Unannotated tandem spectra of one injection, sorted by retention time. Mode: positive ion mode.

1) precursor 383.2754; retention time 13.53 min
mz;Height
383.2770;100
381.3192;8
381.1044;4
380.9881;6
356.7938;5
344.2104;5
341.1766;13
339.3362;5
338.3343;6
338.2215;9
327.1460;5
299.1674;9
296.3004;7
203.1205;6
184.9795;5
148.9342;6
135.1208;7
117.0926;6
90.9754;6
82.9435;8
80.9507;5
80.9352;8

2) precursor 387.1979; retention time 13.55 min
mz;Height
387.1981;100
385.2546;40
385.1949;3
384.9868;4
384.9161;2
384.7969;2
356.2292;2
349.2772;2
345.0489;3
341.1953;8
339.3306;2
322.9736;3
304.9870;2
286.1279;3
273.0071;2
257.0739;3
219.0603;2
218.9218;4
216.9165;3
127.1476;2
90.9775;2

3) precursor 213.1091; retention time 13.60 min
mz;Height
213.1111;100
146.0804;5
130.0847;54

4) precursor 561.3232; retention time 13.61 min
mz;Height
561.3265;100
559.5164;92
559.3851;95
559.3068;10
559.2508;3
558.5573;3
516.3224;4
515.3353;7
515.2587;5
492.8640;4
362.2094;4
356.9564;5
310.3041;3
299.3116;3
290.9487;5
282.2740;3
266.0241;5
254.2649;3
248.1097;5
217.0329;4
158.9629;3
115.9576;3

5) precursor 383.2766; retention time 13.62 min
mz;Height
383.2771;100
381.2565;12
378.7045;4
367.3426;11
366.1872;9
364.9800;8
360.2373;7
341.1829;16
337.2285;7
309.0028;10
299.1478;11
216.9212;12
213.7688;8
198.9761;6
197.0572;6
172.9999;11
163.0027;9
161.1018;10
153.0485;8
101.0738;12
87.0433;7
80.9470;10

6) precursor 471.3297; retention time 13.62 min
mz;Height
471.3297;100
469.5221;5
469.3547;7
468.9748;3
468.3420;5
468.3060;5
427.3090;4
414.0306;2
413.2977;3
386.9667;3
331.1939;4
322.9888;4
305.9287;4
301.1461;5
282.9714;6
265.2610;4
256.8921;4
153.0519;3
132.9860;4
115.9644;6
80.9486;7

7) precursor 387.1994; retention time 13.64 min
mz;Height
387.2001;100
385.3409;5
385.2580;45
385.0695;5
341.1873;4
329.1579;2
324.2807;3
322.2744;3
320.9112;5
296.3254;4
288.1806;3
287.1132;4
218.9206;9
216.9262;4
208.1451;5
181.1173;5
156.9611;3
120.9861;3
82.9434;3

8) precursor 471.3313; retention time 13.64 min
mz;Height
471.3311;100
469.4514;4
469.3642;9
469.2412;5
469.2037;6
468.9891;4
436.9677;5
423.1177;5
405.9749;4
381.9387;5
377.1486;4
362.8307;4
321.1823;5
319.1927;5
316.0542;6
277.9118;4
261.1438;5
261.0659;6
199.0871;7
189.9558;6
158.9660;5
138.0541;5

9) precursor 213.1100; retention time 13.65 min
mz;Height
213.1083;100
170.9810;6
170.1870;7
131.0831;6
130.0867;23
97.1019;8

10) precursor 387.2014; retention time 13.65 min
mz;Height
387.2021;100
385.2522;49
367.1719;2
355.1787;3
350.9530;4
341.1917;11
332.2073;3
309.1459;5
300.8603;4
293.2972;5
284.8295;3
225.0399;4
220.9750;2
216.9199;8
105.9964;4
90.9784;5
80.9490;3

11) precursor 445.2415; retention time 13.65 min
mz;Height
445.2407;100
443.3199;11
443.1804;5
438.3152;2
399.2244;4
375.0742;3
374.9537;3
341.2021;4
339.0389;3
299.1567;3
247.2289;3
242.8408;3
232.2096;3
190.9444;4
97.1014;3
80.9453;3

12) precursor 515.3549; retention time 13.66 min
mz;Height
515.3499;100
513.3556;5
513.3240;5
512.8401;4
496.0762;5
473.4813;7
472.0016;5
469.3238;4
460.3059;5
444.9329;5
382.0002;6
381.2549;5
356.3802;6
344.9293;7
313.0850;4
283.1671;5
226.9328;5
218.8840;5
192.9861;6
167.1427;6
166.9234;5
82.9438;5

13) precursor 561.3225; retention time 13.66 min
mz;Height
561.3245;100
559.7543;3
559.5152;63
559.3810;78
558.3197;5
516.3358;5
515.3065;10
513.3784;3
491.0085;3
469.3240;3
457.2841;9
333.9753;4
326.7960;3
314.8734;3
310.3127;3
286.8846;3
279.2755;3
242.2851;3
213.0723;3
173.1160;3
126.0360;3
106.9667;3

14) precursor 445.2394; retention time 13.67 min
mz;Height
445.2408;100
443.3402;21
443.2521;5
443.1869;7
442.9993;4
423.9989;4
401.2586;4
384.2746;4
331.1113;5
329.2168;5
286.8630;3
238.1534;5
228.1338;5
216.9217;5
214.0422;4
206.8762;5
205.0132;7
184.8899;4
158.9649;10
138.9059;3
82.9459;7
80.9424;10

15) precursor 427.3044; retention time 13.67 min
mz;Height
427.3046;100
425.4074;4
425.3606;3
425.2814;5
425.2126;5
425.1682;3
424.3651;5
407.3387;4
386.2422;5
385.2325;3
381.3110;5
319.1094;5
301.8874;7
290.0574;4
267.2491;4
260.9482;3
190.8950;6
163.0067;9
153.0489;5
153.0154;5
132.9862;3
90.9720;8

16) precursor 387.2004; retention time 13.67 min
mz;Height
387.1982;100
385.2569;78
385.1502;6
355.2742;5
348.9860;6
344.2049;5
342.2074;4
341.2170;7
341.1878;19
325.2240;9
283.1558;8
184.8869;6
171.0479;4
128.1088;6
90.9759;5
80.9486;11

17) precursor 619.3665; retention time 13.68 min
mz;Height
619.3660;100
617.5954;5
617.4082;27
616.7993;5
616.7088;5
616.5448;5
616.2343;4
573.3699;12
564.3789;5
559.5084;5
516.3207;6
482.0211;5
449.1975;4
343.1743;6
309.1668;4
307.2592;6
260.0164;4
249.1345;4
234.8948;4
199.0907;7
188.9309;6
135.1012;5

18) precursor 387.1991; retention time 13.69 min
mz;Height
387.1992;100
385.2951;26
385.2555;47
384.9862;4
381.9063;4
342.2027;10
341.1982;18
339.3457;11
320.8497;3
317.6864;4
295.1834;5
283.1509;3
250.9907;4
218.9193;3
186.8995;4
159.9647;4
80.9492;9

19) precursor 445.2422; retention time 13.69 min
mz;Height
445.2420;100
443.3276;14
443.3104;12
443.2443;4
443.1830;3
443.0732;5
442.4325;4
402.9539;3
400.2390;4
399.2294;9
399.1085;3
385.1847;3
381.9878;3
341.1953;4
246.9064;3
224.8796;4
218.9200;4
158.9679;3
153.9995;3
129.0501;3
90.9778;3
85.0986;4

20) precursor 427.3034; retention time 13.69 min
mz;Height
427.3018;100
425.3577;7
425.3004;10
425.2099;7
424.3687;9
398.2266;6
367.1843;5
360.0452;3
350.7808;4
343.0953;4
328.9723;4
278.9073;6
258.8964;5
256.8201;4
251.0329;6
230.9789;3
226.9487;8
216.9166;4
199.0267;3
176.0675;4
90.9772;7
80.9488;5

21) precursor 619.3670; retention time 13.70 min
mz;Height
619.3651;100
617.4080;29
617.2741;8
616.5809;7
573.3950;4
573.3567;16
554.8360;4
541.0317;5
529.3777;5
520.2915;6
516.3373;5
515.3220;4
411.2645;3
326.8780;5
315.0217;5
264.2693;4
244.9149;4
215.2032;3
175.1339;4
139.0727;4
97.0959;3
82.9488;5

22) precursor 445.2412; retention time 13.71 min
mz;Height
445.2435;100
443.3328;11
443.2986;12
423.9686;4
400.2451;3
399.2295;9
399.1938;5
375.0034;3
374.9615;4
372.9301;6
369.1960;4
341.1985;4
338.8892;2
242.9193;5
226.9448;6
226.0406;5
217.9218;5
208.8947;5
181.1192;4
101.0718;4
82.9458;5

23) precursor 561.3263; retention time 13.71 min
mz;Height
561.3251;100
559.7930;4
559.5934;5
559.5121;74
559.3773;84
559.2446;5
515.3074;9
513.3820;4
491.9758;4
483.3113;7
476.9654;4
458.2816;4
457.2858;4
397.8587;5
392.0693;4
303.8288;5
256.9074;5
226.9509;4
210.0737;4
197.1234;4
189.1301;5
184.0902;5

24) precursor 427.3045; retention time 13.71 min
mz;Height
427.3019;100
425.2917;6
425.2594;3
425.1998;16
365.1999;5
259.0903;3
258.8792;3
258.0284;3
243.1696;4
230.9869;5
195.1020;4
189.0151;4
184.8901;4
177.1097;4
158.9606;4
139.0735;5
115.9610;4
80.9491;3

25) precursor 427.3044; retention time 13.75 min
mz;Height
427.3048;100
425.3506;2
425.2930;6
425.2137;6
386.9482;4
385.1599;4
374.1884;3
371.0127;3
353.9742;2
339.2641;3
339.1111;3
320.9291;3
295.1040;3
226.9452;3
218.9187;4
191.8979;3
191.0371;3
182.0829;3
153.0878;3
90.9755;8
80.9471;3

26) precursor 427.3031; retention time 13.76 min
mz;Height
427.3017;100
425.3419;3
425.1955;4
425.0928;3
411.2057;3
386.9527;3
385.2336;9
383.1600;3
380.1907;3
367.2299;5
367.1927;3
313.1075;2
262.9737;2
260.8706;3
259.9626;3
226.9456;3
203.0631;3
175.0357;3
158.9641;4
138.9794;4
137.9801;4
90.9737;4

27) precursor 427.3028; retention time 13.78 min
mz;Height
427.3013;100
425.3461;4
425.3036;7
425.2341;7
422.8805;3
402.9727;3
386.2367;4
381.1490;5
380.3550;5
367.1591;4
358.9435;3
357.1834;5
346.9955;3
301.0069;3
298.9775;3
258.8852;3
253.0985;3
242.2815;4
233.0289;3
226.9529;4
190.8782;5
132.9891;4

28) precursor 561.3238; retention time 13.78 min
mz;Height
561.3234;83
559.5204;92
559.3834;100
559.2576;3
559.0963;4
542.3295;5
524.9959;4
516.3389;11
515.3181;10
512.9404;4
511.3441;4
504.3003;4
495.3041;3
436.9687;4
401.2563;4
392.2204;4
337.2021;4
322.1970;4
310.3138;4
282.2842;6
233.1871;4
131.0331;5

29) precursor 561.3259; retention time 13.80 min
mz;Height
561.3262;77
559.5204;86
559.3814;100
558.4169;3
558.2745;3
536.3555;3
516.3289;5
515.3262;12
515.2107;3
490.9691;3
457.2880;5
447.2405;3
429.2774;3
327.3409;3
326.8799;5
281.2602;3
279.9815;4
226.9569;4
183.1363;4
183.0616;5
152.0789;5
87.0464;3

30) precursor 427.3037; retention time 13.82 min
mz;Height
427.3034;100
425.3191;6
425.2742;6
425.1865;4
423.7821;5
386.9505;6
385.2314;15
339.1538;3
293.9575;6
271.1384;6
261.0950;4
259.8855;5
205.1252;8
184.8820;6
162.0638;6
156.9856;6
134.9933;4
124.1197;4
123.1146;5
101.0709;5
90.9769;14

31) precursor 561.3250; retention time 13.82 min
mz;Height
561.3253;92
559.5145;72
559.3824;100
559.3224;6
559.1429;5
556.7700;4
556.1328;4
549.7751;6
533.3621;4
522.7593;4
516.3002;4
515.3228;6
437.9302;4
426.9561;3
373.0689;6
282.2883;7
281.2989;4
256.9029;4
208.9178;6
208.8844;3
173.0188;7
162.8900;4

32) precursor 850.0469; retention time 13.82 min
mz;Height
850.0399;45
847.5946;12
846.5849;11
819.8605;10
809.0081;27
807.9965;100
737.4845;10
683.0143;10
655.9716;16
606.9013;12
589.6274;10
585.8696;14
582.3929;10
524.3178;17
437.7643;10
385.2696;11
339.9438;10
336.9804;10
248.9213;18
229.9143;12
176.1439;11
87.0427;16

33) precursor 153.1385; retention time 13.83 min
mz;Height
153.1386;100
90.0207;4

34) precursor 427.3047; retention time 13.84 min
mz;Height
427.3040;100
425.3367;2
425.2861;6
425.2204;6
369.2051;4
302.7843;4
282.1289;2
251.1197;5
226.9516;6
202.1262;2
184.8884;2
146.9954;6
90.9736;10

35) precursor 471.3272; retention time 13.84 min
mz;Height
471.3270;100
469.3590;3
469.3098;9
469.2484;8
469.1956;3
469.1228;4
455.1534;3
438.0399;3
427.2886;3
427.2105;3
427.0742;3
424.1718;3
412.2854;3
401.2529;2
386.9848;3
332.9689;5
306.8341;5
267.2693;5
162.0670;3
155.0622;3
135.0293;6
132.9875;5

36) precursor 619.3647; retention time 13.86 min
mz;Height
619.3717;100
617.4099;32
617.1255;4
616.5844;8
615.9727;6
594.9047;6
588.3772;5
574.9308;8
573.5712;6
573.3834;16
528.3455;7
488.9756;5
450.1429;5
401.1929;5
393.9652;5
346.2729;4
262.1743;5
229.1444;8
225.9928;5
225.9315;7
158.9638;5
158.1262;6

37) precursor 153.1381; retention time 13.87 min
mz;Height
153.1373;100
92.0046;6

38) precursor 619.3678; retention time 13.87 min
mz;Height
619.3683;100
617.6063;6
617.3981;18
617.1633;8
616.9990;5
616.5806;16
616.4860;7
573.3592;13
573.2917;5
545.4278;5
433.9832;5
427.2384;8
427.1544;5
415.9641;6
413.9734;5
345.1249;7
281.2818;7
243.9461;6
242.2814;6
241.1005;8
226.1178;5
216.9208;5

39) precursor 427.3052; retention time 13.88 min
mz;Height
427.3012;100
425.3345;3
425.2836;6
425.2157;10
409.2301;3
389.2003;3
386.9725;4
386.2091;7
385.2135;3
380.3423;4
379.2139;5
309.1295;4
279.1172;2
226.9447;6
218.0696;4
208.8876;3
177.9266;3
161.0189;6
135.0033;5
96.9188;4
87.0452;4
80.9468;4

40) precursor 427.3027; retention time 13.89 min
mz;Height
427.3015;100
425.3470;5
425.2808;3
425.1997;12
408.9448;5
385.1585;3
360.9552;3
358.9536;3
304.9625;4
285.1653;2
258.8848;7
251.1297;5
247.0592;4
242.2794;4
227.0609;3
226.9419;4
225.0364;6
195.0231;6
175.0333;4
90.9755;3

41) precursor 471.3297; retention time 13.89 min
mz;Height
471.3287;100
469.3096;3
469.0721;3
430.9805;3
416.1105;5
400.9897;3
352.9957;3
336.9284;4
333.0446;4
333.0157;4
328.7007;3
268.9714;5
251.2742;3
245.1020;4
239.1622;3
238.9103;3
229.0365;3
218.9250;4
198.9870;3
162.0472;4
101.0680;4
95.0848;3

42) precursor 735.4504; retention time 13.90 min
mz;Height
735.4529;100
733.4875;25
732.5172;10
731.7006;4
731.4979;9
720.9812;4
709.4903;5
690.4532;7
689.4450;11
652.0036;4
643.4405;5
631.4199;5
607.1018;6
573.3765;7
571.3822;4
540.3259;4
525.8521;5
509.3456;5
395.2513;4
387.2050;4
313.2047;4
87.0422;14

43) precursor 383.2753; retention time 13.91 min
mz;Height
383.2769;100
381.3379;7
381.2592;13
381.1983;5
381.1305;5
367.2694;11
342.9771;5
341.1909;7
324.0011;8
303.0764;6
278.9981;12
272.9350;9
261.1721;12
246.1120;11
237.1084;13
217.9184;6
216.9173;11
191.9023;8
190.8970;7
165.0643;12
87.0438;11
80.9469;23

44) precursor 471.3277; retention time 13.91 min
mz;Height
471.3284;100
469.3418;3
468.4854;2
468.2235;2
467.2321;2
441.3431;3
430.9673;4
400.9346;2
399.3079;4
340.1909;2
339.2959;4
338.2527;2
331.0349;2
287.2081;4
231.0605;4
218.1675;2
203.0238;2
151.0235;3
142.9957;4
134.0167;3
90.9687;3
80.9477;3

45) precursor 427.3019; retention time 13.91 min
mz;Height
427.3022;100
425.3714;6
425.2165;8
401.9639;3
393.9592;6
386.9802;8
386.2290;4
359.9175;5
348.9812;3
345.1180;4
340.6961;6
337.1794;4
310.8422;4
291.8695;6
226.9524;5
218.8468;3
191.0216;3
177.0506;5
165.0912;4
135.0045;4
95.0193;6
90.9772;9

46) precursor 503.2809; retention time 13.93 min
mz;Height
503.2830;100
501.4285;5
501.3436;9
501.1802;3
480.8035;4
458.2752;5
457.2807;12
442.9984;4
418.9628;4
409.1333;4
399.2380;7
357.1989;5
336.9717;4
335.0632;5
333.8347;4
332.8324;4
273.0970;3
259.0641;4
247.1075;4
217.0409;3
180.1167;4
98.1025;6

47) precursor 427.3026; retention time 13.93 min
mz;Height
427.3014;100
425.2872;6
425.2215;4
425.1926;5
386.2224;3
383.2679;3
380.3084;3
379.1657;3
337.1940;3
328.1415;3
309.2565;4
308.9894;4
298.2722;3
291.1596;4
265.1812;2
258.9576;3
258.8321;4
257.1555;3
238.1208;3
213.0192;4

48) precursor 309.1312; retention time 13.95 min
mz;Height
309.1353;100
307.2611;6
307.1676;7
290.2798;5
268.2982;4
266.9633;6
252.9347;5
251.1786;6
205.1070;7
188.1038;3
184.8886;5
158.9623;6
90.9754;16
82.9452;8

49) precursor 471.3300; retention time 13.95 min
mz;Height
471.3286;100
469.3683;3
469.2955;7
465.1431;3
451.9888;2
407.8879;4
400.9882;3
400.9575;3
386.9830;5
311.2414;4
306.8303;2
305.1756;5
291.1565;5
253.0577;5
207.0700;6
205.0151;5
174.0923;3
159.1180;4

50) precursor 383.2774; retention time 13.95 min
mz;Height
383.2799;100
381.2915;5
381.2652;7
344.2411;9
336.3286;8
317.0803;4
312.1437;3
275.1559;7
260.9630;5
245.0713;4
217.0494;5
216.9229;9
184.8889;6
184.8778;4
90.9720;5
87.0442;11

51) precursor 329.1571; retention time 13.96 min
mz;Height
329.1546;100
327.2176;10
286.8548;6
286.1661;7
284.1654;7
283.1569;5
281.8878;6
279.0943;5
263.8892;7
260.9428;7
253.9102;6
248.8942;7
235.8947;7
230.8939;7
222.8652;6
162.9064;5
160.0345;7
158.9642;5
158.9408;5
135.0031;6
90.9798;14
80.9467;13

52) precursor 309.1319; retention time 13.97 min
mz;Height
309.1321;100
307.2420;8
307.1858;8
290.9659;9
269.2947;8
265.0095;11
246.1159;8
228.1663;15
172.9758;10
118.9731;12
80.9348;14

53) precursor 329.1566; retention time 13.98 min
mz;Height
329.1575;100
327.3721;4
327.2572;3
327.2195;3
327.1825;2
293.0992;7
286.9068;5
283.1493;7
275.1702;2
270.9679;4
263.8941;6
261.9743;3
240.8761;5
198.9816;5
190.8994;3
174.9895;5
158.9637;8
132.9657;4
117.9571;4
90.9736;4
85.0556;3
80.9452;4

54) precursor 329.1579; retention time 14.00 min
mz;Height
329.1558;100
327.3860;5
327.3342;6
327.2628;6
327.2137;10
327.1705;6
283.1484;6
283.1232;7
281.9052;9
262.1383;9
242.8361;6
240.2696;6
237.8891;6
233.8925;6
233.2243;16
229.1649;8
180.1529;12
158.9595;14
135.0019;6
117.9561;8
108.9812;5
90.9757;23

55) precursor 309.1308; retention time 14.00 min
mz;Height
309.1285;100
307.1891;10
268.2622;8
249.2529;9
249.2111;12
243.9470;9
174.9364;8
140.8969;6
114.0884;12
80.9456;34

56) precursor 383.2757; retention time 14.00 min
mz;Height
383.2737;100
340.9483;6
337.1457;4
315.0226;7
302.1067;8
299.9258;10
270.8589;9
251.1190;7
249.1015;7
218.9097;11
216.9194;9
203.1242;6
111.9595;8

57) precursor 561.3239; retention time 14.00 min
mz;Height
561.3282;81
559.5208;82
559.3842;100
559.1376;5
536.0568;5
534.8035;6
518.8943;6
515.3122;8
479.8422;5
327.3394;12
321.0068;7
310.3112;56
299.3070;8
282.2770;64
233.1345;6
217.1047;6
200.0471;5
184.0666;5
158.9655;8
140.9417;8
90.9764;10
90.9639;5

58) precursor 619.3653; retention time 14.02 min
mz;Height
619.3641;100
617.5988;6
617.4115;36
616.5810;11
608.8971;5
578.0666;6
574.3719;5
573.3423;14
557.9319;6
556.9983;5
527.3604;8
516.3030;5
396.9802;5
339.1622;5
330.9851;5
327.0849;5
302.1922;6
300.9816;5
279.3238;6
205.9556;4
168.0721;6
90.9779;5

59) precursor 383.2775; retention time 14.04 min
mz;Height
383.2773;100
381.2552;12
367.3597;5
360.6902;4
344.1263;5
343.1256;4
341.2008;16
338.3459;14
335.2034;7
326.0322;6
322.2416;5
283.1524;5
268.9399;6
233.1778;4
210.0663;6
203.1659;5
152.9700;7
116.9917;6
101.0696;8
95.0843;8
82.9344;5
80.9382;5

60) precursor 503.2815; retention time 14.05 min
mz;Height
503.2828;100
501.3763;3
501.3346;12
481.0154;2
458.2871;4
457.2816;3
437.9937;2
434.0145;4
415.2363;3
391.0022;5
379.2461;5
378.9723;3
357.1698;2
345.2284;3
336.2277;3
333.0266;3
332.9334;4
257.9229;3
226.9546;5
216.9295;3
123.0783;3
95.0863;4

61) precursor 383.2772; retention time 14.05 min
mz;Height
383.2755;100
381.3023;5
381.2303;5
381.1642;6
345.2406;6
343.8633;5
341.2079;5
338.3337;10
337.2137;7
337.1566;8
302.9561;4
283.1504;10
252.1748;6
216.9253;5
193.0861;5
176.1373;6
174.1037;7
162.0369;8
114.0887;5
90.9732;6
87.0440;10
82.9451;6

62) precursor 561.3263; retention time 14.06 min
mz;Height
561.3241;88
559.5136;97
559.4664;14
559.3755;100
558.4057;5
557.9772;8
515.3253;11
457.2840;7
411.2459;7
352.9748;6
343.7402;5
327.3381;19
311.3259;5
310.3105;75
310.2622;8
309.3263;17
306.8175;6
299.3057;18
282.2796;70
281.2939;12
226.9490;7
154.0634;4

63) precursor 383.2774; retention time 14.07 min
mz;Height
383.2778;100
381.2885;5
381.2253;5
381.1956;3
344.2752;10
338.3366;13
324.2182;3
319.3359;5
303.1623;6
283.1392;4
274.0796;9
216.9273;6
212.9901;9
207.0618;5
102.0712;7

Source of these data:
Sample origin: Mus musculus
MS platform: maXis
Sample: material: fluid; treatment: saline, no Streptococcus
Title: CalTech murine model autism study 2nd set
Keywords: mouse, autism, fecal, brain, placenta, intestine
